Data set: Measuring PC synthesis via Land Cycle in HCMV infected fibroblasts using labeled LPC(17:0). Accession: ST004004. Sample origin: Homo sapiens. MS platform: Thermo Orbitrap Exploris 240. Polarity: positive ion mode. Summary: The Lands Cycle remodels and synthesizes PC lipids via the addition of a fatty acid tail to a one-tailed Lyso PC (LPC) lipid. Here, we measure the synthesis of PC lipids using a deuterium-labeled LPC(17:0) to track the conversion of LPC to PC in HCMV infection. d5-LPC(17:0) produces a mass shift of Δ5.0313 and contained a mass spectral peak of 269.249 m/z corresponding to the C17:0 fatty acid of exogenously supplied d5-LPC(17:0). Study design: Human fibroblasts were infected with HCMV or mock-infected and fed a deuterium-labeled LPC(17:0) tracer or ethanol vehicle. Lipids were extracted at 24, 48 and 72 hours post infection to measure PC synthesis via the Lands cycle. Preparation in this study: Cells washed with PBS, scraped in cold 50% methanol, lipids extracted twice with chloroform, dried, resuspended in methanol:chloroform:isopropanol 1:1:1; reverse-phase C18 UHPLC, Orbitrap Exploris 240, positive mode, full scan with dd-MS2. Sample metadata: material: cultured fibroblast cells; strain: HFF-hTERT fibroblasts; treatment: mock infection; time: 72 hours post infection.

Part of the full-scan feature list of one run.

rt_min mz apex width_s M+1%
4.91 268.2633 1.2e5 7 -
4.91 288.9219 1.1e5 99 -
4.91 654.4335 7.5e4 19 63
4.91 478.2952 6.2e4 7 -
4.91 667.3259 5.0e4 9 -
4.91 414.2638 4.5e4 12 -
4.92 536.3622 1.5e5 11 -
4.92 390.3133 1.3e5 7 -
4.92 484.3842 9.3e4 18 -
4.92 299.0615 9.0e4 9 -
4.92 716.5509 8.5e4 14 -
4.92 657.3173 8.0e4 7 -
4.92 223.0636 4.9e4 7 -
4.94 651.3785 6.1e4 12 -
4.94 663.3145 5.6e4 7 -
4.95 371.1012 7.4e4 26 -
4.95 287.2367 6.8e4 12 -
4.95 543.3815 4.7e4 7 -
4.95 492.3235 4.4e4 21 -
4.96 259.2418 2.4e5 7 22
4.96 724.4752 1.5e5 9 -
4.96 628.4989 1.4e5 9 36
4.96 641.4544 7.5e4 9 -
4.96 427.3028 4.3e4 6 -
4.98 305.2474 2.2e5 10 -
4.98 500.3944 1.6e5 14 -
4.98 584.4730 1.4e5 12 -
4.98 656.4735 5.5e4 18 -
4.99 681.4855 1.8e5 11 -
4.99 427.3893 1.7e5 7 29
4.99 674.4620 1.6e5 6 51
4.99 512.4156 4.6e4 8 -
4.99 698.4365 4.5e4 8 -
5.00 511.5196 3.9e5 8 -
5.00 324.3259 1.7e5 8 -
5.00 540.4470 1.6e5 7 35
5.00 653.4545 1.4e5 9 52
5.00 533.3429 1.1e5 7 -
5.00 475.2969 1.1e5 17 -
5.00 576.3034 1.0e5 8 -
5.00 381.2976 9.0e4 7 -
5.00 554.1757 7.4e4 7 -
5.00 375.3661 6.5e4 10 -
5.02 554.3214 2.2e5 8 -
5.02 391.3207 1.3e5 8 -
5.03 257.2609 1.0e5 7 -
5.03 497.2788 7.7e4 16 -
5.03 574.3864 5.2e4 8 -
5.05 532.3395 3.1e5 8 -
5.05 659.2868 1.7e5 6 43
5.05 694.4648 1.4e5 9 28
5.05 279.2487 1.3e5 10 -
5.05 353.3413 7.4e4 7 -
5.05 682.4888 6.8e4 13 -
5.05 892.5596 6.7e4 5 -
5.05 696.3784 6.3e4 4 -
5.05 691.4717 5.9e4 10 -
5.05 668.4746 5.8e4 2 -
5.05 668.4493 5.7e4 10 -
5.05 520.3396 4.9e4 7 -
5.05 552.3740 4.4e4 11 -
5.06 738.4250 4.4e5 6 40
5.06 374.3628 2.4e5 8 -
5.06 512.5229 1.7e5 7 -
5.06 496.4207 1.4e5 7 -
5.06 724.4095 1.1e5 5 -
5.06 283.2630 6.7e4 12 -
5.06 579.4263 6.1e4 5 60
5.06 601.5229 5.8e4 12 -
5.06 663.3531 5.7e4 3 -
5.06 533.5014 5.0e4 7 -
5.06 601.4394 4.7e4 4 -
5.06 392.3242 4.5e4 7 -
5.07 717.5067 1.6e5 7 42
5.07 539.5507 1.3e5 12 -
5.07 376.3185 9.3e4 7 -
5.07 712.4753 7.5e4 7 53
5.09 354.3365 2.8e5 7 16
5.09 336.3260 2.2e5 6 24
5.09 551.3707 1.1e5 12 -
5.09 326.3052 9.0e4 8 -
5.09 692.4491 7.4e4 11 55
5.09 513.4148 5.4e4 11 -
5.09 685.4804 5.0e4 15 -
5.09 657.4494 4.8e4 9 -
5.10 341.2686 7.7e4 14 -
5.10 356.3522 5.9e4 7 -
5.11 730.5669 8.8e4 6 -
5.11 482.3240 8.8e4 7 -
5.11 455.4571 7.6e4 6 -
5.11 550.3866 7.0e4 6 -
5.11 367.3206 6.4e4 6 -
5.11 452.3945 6.2e4 18 -
5.11 397.2732 6.0e4 6 -
5.13 524.3710 3.6e5 9 -
5.13 397.3312 2.1e5 13 -
5.13 374.3072 1.6e5 7 24
5.13 379.2626 1.6e5 7 24
5.13 600.5195 1.6e5 11 -
5.13 572.4883 1.4e5 4 -
5.13 257.2475 9.8e4 7 -
5.13 508.3397 8.6e4 9 32
5.13 504.3060 5.5e4 7 -
5.13 560.3345 5.0e4 7 -
5.13 546.4000 4.6e4 6 -
5.13 612.5194 4.6e4 7 -
5.13 378.2662 4.3e4 8 -
5.14 331.2842 4.4e5 7 20
5.14 686.5408 9.3e4 5 31
5.14 457.3288 7.7e4 9 -
5.14 357.2805 6.4e4 7 -
5.14 447.3469 5.2e4 22 -
5.14 400.2482 4.8e4 9 -
5.14 285.2212 4.3e4 10 -
5.16 415.2368 5.4e4 5 -
5.17 529.4023 1.5e5 9 -
5.17 537.5351 1.4e5 7 36
5.17 401.2446 1.3e5 7 25
5.17 247.2420 1.1e5 8 -
5.17 565.5663 9.8e4 7 -
5.17 563.5508 9.2e4 7 46
5.17 423.2695 7.3e4 8 -
5.17 268.2634 6.1e4 8 -
5.17 239.2369 5.9e4 7 -
5.18 525.3742 1.0e5 11 -
5.18 642.5147 8.9e4 6 -
5.18 417.3362 6.8e4 7 -
5.18 702.4700 5.7e4 13 67
5.18 422.2733 5.2e4 7 -
5.18 273.0909 4.7e4 7 -
5.18 546.3539 4.4e4 7 -
5.20 265.2525 2.5e5 8 27
5.20 680.4492 1.1e5 14 33
5.21 673.4805 7.9e4 8 -
5.21 564.4983 5.8e4 8 -
5.22 704.4856 1.7e5 12 50
5.22 286.3014 1.4e5 15 -
5.22 598.4888 8.8e4 6 -
5.22 713.5118 5.4e4 9 55
5.22 396.3472 4.5e4 19 -
5.22 636.4594 4.3e4 15 -
5.24 708.4807 1.9e5 9 -
5.24 560.4155 5.3e4 4 -
5.24 682.4650 5.0e4 12 48
5.24 314.3053 4.4e4 13 -
5.25 693.4858 1.1e5 8 33
5.25 534.3554 5.7e4 7 -
5.25 374.2901 4.6e4 5 -
5.26 554.4625 9.2e4 5 37
5.26 343.1692 8.0e4 9 25
5.26 660.4683 7.2e4 5 -
5.26 379.2819 4.7e4 7 -
5.26 695.5015 4.4e4 16 -
5.28 270.2790 2.0e5 9 -
5.28 709.4840 6.9e4 10 -
5.28 726.0219 5.1e4 5 -
5.29 706.4649 7.9e4 8 46
5.29 510.4363 5.3e4 7 -
5.31 413.3238 3.9e5 6 22
5.31 703.5074 6.0e4 4 68
5.31 410.3627 5.1e4 6 -
5.31 522.3553 4.7e4 9 -
5.32 696.4806 2.4e5 7 45
5.32 391.3418 1.7e5 6 31
5.32 703.5379 6.6e4 12 54
5.33 678.4699 2.5e5 11 50
5.33 681.4947 8.0e4 5 70
5.33 383.3133 4.9e4 6 -
5.35 659.4811 9.5e4 4 74
5.35 439.3205 6.9e4 7 44
5.36 628.1943 1.5e5 6 51
5.36 674.4836 8.9e4 4 -
5.36 622.5150 6.9e4 21 -
5.36 210.1852 6.6e4 6 -
5.36 228.1957 5.6e4 6 -
5.36 250.1776 4.5e4 5 -
5.36 209.1535 4.3e4 6 -
5.37 408.3084 2.0e5 5 23
5.37 473.4312 1.5e5 6 32
5.37 637.4680 1.1e5 5 85
5.37 445.3999 1.1e5 5 -
5.37 483.3468 1.1e5 33 -
5.37 332.3206 1.0e5 5 -
5.37 351.2868 7.4e4 7 -
5.37 430.3637 6.8e4 6 -
5.37 774.5358 5.7e4 3 -
5.37 227.2118 5.5e4 6 -
5.37 242.2115 5.0e4 7 -
5.37 623.5184 5.0e4 7 -
5.37 327.2893 4.9e4 7 -
5.39 615.4550 1.3e5 5 77
5.39 372.3133 1.0e5 5 -
5.39 560.3708 6.5e4 6 -
5.39 355.0699 5.8e4 26 -
5.40 419.2368 1.0e5 6 38
5.40 699.4963 9.3e4 7 39
5.40 367.2818 5.8e4 9 -
5.40 568.3631 4.5e4 35 -
5.42 543.4180 4.2e5 8 28
5.42 593.4419 1.6e5 4 56
5.42 690.4699 1.3e5 8 -
5.42 694.4649 6.9e4 8 42
5.42 483.3679 4.5e4 5 -
5.42 635.9905 4.3e4 7 -
5.43 398.3629 2.7e5 46 -
5.43 722.4960 2.1e5 7 48
5.43 286.3014 1.5e5 7 -
5.43 439.3393 1.0e5 6 27
5.43 380.3523 8.7e4 20 -
5.43 523.3602 7.2e4 7 -
5.43 786.5928 6.6e4 4 -
5.43 651.5667 4.8e4 11 -
5.43 635.3300 4.5e4 4 48
5.44 455.3342 2.1e5 5 30
5.44 571.4288 1.3e5 4 47
5.44 420.3447 7.2e4 16 -
5.44 298.3103 5.2e4 7 -
5.46 415.3417 1.2e5 6 32
5.46 296.2947 1.1e5 6 -
5.46 788.5518 7.0e4 3 -
5.46 742.5667 6.0e4 3 -
5.46 635.4886 5.5e4 5 -
5.47 549.4158 7.2e4 7 78
5.47 888.6031 4.9e4 3 -
5.48 488.4502 1.4e5 4 -
5.50 527.4028 6.2e4 5 95
5.50 664.5090 4.5e4 6 -
5.51 317.3050 1.2e5 5 -
5.51 530.4203 9.9e4 10 37
5.51 476.4309 8.0e4 5 -
5.51 698.5408 7.5e4 4 56
5.53 715.5275 2.3e5 8 35
5.53 397.2922 1.7e5 7 30
5.53 427.3393 1.2e5 5 27
5.53 683.5013 1.0e5 8 -
5.53 363.2530 6.1e4 30 -
5.53 536.3711 4.6e4 6 -
5.53 540.5543 4.6e4 7 -
5.54 567.5821 2.1e5 5 35
5.54 710.4962 1.5e5 7 37
5.54 662.5000 1.3e5 6 38
5.54 654.5147 8.5e4 3 -
5.54 405.3575 7.1e4 4 -
5.54 1002.6714 6.0e4 3 -
5.54 706.5014 5.7e4 6 -
5.55 258.2701 7.7e4 34 -
5.55 499.1565 7.7e4 7 -
5.55 948.7177 5.8e4 3 -
5.55 437.3236 4.8e4 28 -
5.57 295.1943 2.0e5 6 -
5.57 363.1818 1.5e5 7 -
5.57 431.1692 1.4e5 7 -
5.57 693.5304 4.5e4 6 134
5.57 684.5045 4.4e4 6 -
5.58 641.4035 1.5e5 6 -
5.58 551.4345 1.2e5 5 -
5.58 430.2739 1.1e5 4 -
5.58 301.2112 1.1e5 5 -
5.58 692.4855 9.6e4 8 40
5.58 611.4918 8.0e4 4 -
5.58 634.3860 8.0e4 3 -
5.58 904.6915 6.2e4 3 -
5.58 342.3365 5.5e4 18 -
5.58 369.1987 4.4e4 7 -
5.58 709.3910 4.3e4 3 -
5.59 355.2519 2.0e5 6 -
5.59 573.4163 8.5e4 4 -
5.59 423.3081 8.3e4 6 -
5.59 693.6132 7.8e4 11 56
5.59 492.4259 7.1e4 16 -
5.59 700.2518 5.2e4 15 -
5.61 365.3025 4.3e5 5 22
5.61 385.3120 3.9e5 5 26
5.61 397.2714 3.7e5 5 19
5.61 425.3045 3.6e5 5 23
5.61 406.2975 3.0e5 5 -
5.61 450.3044 2.4e5 5 22
5.61 343.3205 2.2e5 4 -
5.61 416.3541 2.1e5 5 -
5.61 423.2678 1.4e5 4 -
5.61 249.2576 1.3e5 4 -
5.61 446.3453 1.3e5 5 41
5.61 445.3491 1.2e5 4 -
5.61 741.6392 1.2e5 3 -
5.61 384.3156 1.1e5 4 -
5.61 313.2049 9.9e4 7 -
5.61 653.5021 9.7e4 4 -
5.61 399.3259 9.6e4 6 -
5.61 860.6653 9.4e4 4 -
5.61 453.2247 7.2e4 81 -
5.61 418.3526 6.9e4 3 -
5.61 517.2896 6.8e4 5 -
5.61 213.1849 5.8e4 4 -
5.61 721.4895 5.6e4 3 -
5.61 1016.6863 5.1e4 3 -
5.61 311.1793 4.7e4 7 -
5.61 386.3436 4.4e4 4 -
5.62 826.7286 3.5e5 3 54
5.62 460.4359 3.0e5 5 23
5.62 486.4323 2.8e5 5 28
5.62 765.6010 2.4e5 3 -
5.62 428.2794 1.9e5 5 -
5.62 747.5907 1.7e5 3 -
5.62 444.3855 1.7e5 5 -
5.62 469.3114 1.4e5 5 -
5.62 798.7165 1.3e5 3 -
5.62 449.2849 1.3e5 5 -
5.62 421.3095 1.2e5 5 -
5.62 714.6230 1.0e5 4 -
5.62 495.3077 9.3e4 6 -
5.62 825.7320 8.7e4 3 -
5.62 664.5847 8.7e4 3 52
5.62 424.3078 8.4e4 3 -
5.62 494.3113 7.9e4 5 -
5.62 464.2642 7.5e4 93 -
5.62 468.3149 7.5e4 5 -
5.62 296.2946 7.3e4 3 -
5.62 485.4360 7.2e4 5 -
5.62 502.4465 6.6e4 6 -
5.62 443.3890 6.2e4 4 -
5.62 772.5911 6.1e4 3 -
5.62 511.2552 6.1e4 3 -
5.62 223.0635 5.7e4 9 -
5.62 906.2578 5.7e4 15 -
5.62 439.2561 5.4e4 5 -
5.62 439.3185 5.4e4 7 -
5.62 516.2931 5.4e4 4 -
5.62 295.1903 5.2e4 10 -
5.62 445.2497 4.6e4 3 -
5.63 771.5734 4.2e5 4 45
5.63 537.1914 2.3e5 4 24
5.63 449.3408 2.0e5 5 27
5.63 767.6346 1.9e5 4 50
5.63 443.2679 1.6e5 5 -
5.63 688.4988 1.6e5 4 -
5.63 568.1912 8.5e4 3 -
5.63 473.2827 7.8e4 5 -
5.63 533.2362 6.8e4 3 -
5.63 465.2498 6.4e4 4 -
5.63 455.3145 4.9e4 6 -
5.65 816.6398 9.3e4 3 -
5.65 718.5010 9.0e4 7 -
5.65 750.5269 7.8e4 12 -
5.65 484.3500 5.8e4 21 -
5.65 429.0886 5.5e4 18 -
5.65 409.1621 5.3e4 39 -
5.65 718.5304 4.8e4 10 -
5.65 437.3737 4.6e4 3 -
5.66 595.5043 1.8e5 3 -
5.66 677.5820 1.1e5 7 59
5.66 368.4250 1.0e5 7 29
5.66 441.3726 5.7e4 4 -
5.66 649.5122 5.4e4 8 -
5.66 602.4472 4.4e4 42 -
5.68 702.2129 3.2e5 5 57
5.68 494.4566 7.9e4 6 48
5.69 772.6132 8.8e4 3 -
5.69 724.5117 7.3e4 7 -
5.69 327.2270 5.6e4 5 -
5.69 281.0511 4.3e4 12 -
5.70 402.3214 3.8e5 4 29
5.70 825.6764 2.4e5 5 47
5.70 734.5325 8.4e4 10 -
5.70 486.4150 6.2e4 4 -
5.70 321.2101 4.8e4 3 -
5.72 411.3081 1.7e5 6 24
5.72 728.5876 1.2e5 3 -
5.72 490.4466 1.1e5 5 -
5.72 413.3236 9.4e4 9 -
5.72 374.3435 7.5e4 4 -
5.72 492.4619 6.4e4 5 -
5.72 397.3098 5.4e4 4 -
5.72 407.2769 4.8e4 3 -
5.72 801.5841 4.6e4 4 -
5.73 743.5792 1.1e5 4 68
5.73 383.3310 8.0e4 9 -
5.73 762.2162 4.6e4 19 -
5.73 419.3730 4.5e4 3 -
5.73 379.2991 4.3e4 4 -
5.74 423.3234 3.5e5 4 32
5.74 883.7177 2.7e5 5 48
5.74 595.5043 2.2e5 3 38
5.74 441.3549 7.5e4 3 -
5.74 813.5996 6.8e4 3 -
5.74 502.4616 6.6e4 4 -
5.74 406.3526 4.4e4 6 -
5.76 394.3468 1.6e5 11 -
5.76 684.5615 8.2e4 3 -
5.76 395.3501 7.2e4 7 -
5.76 440.3021 5.2e4 29 -
5.76 706.5013 4.4e4 7 -
5.77 336.3260 1.1e5 7 29
5.79 719.6291 5.4e4 14 -
5.79 711.5328 4.5e4 8 55
5.79 311.2944 4.4e4 19 -
5.80 941.7602 1.1e5 6 63
5.80 674.5042 8.4e4 7 40
5.80 325.3100 5.1e4 6 -
5.81 240.2686 3.0e5 10 21
5.81 417.2742 2.5e5 7 27
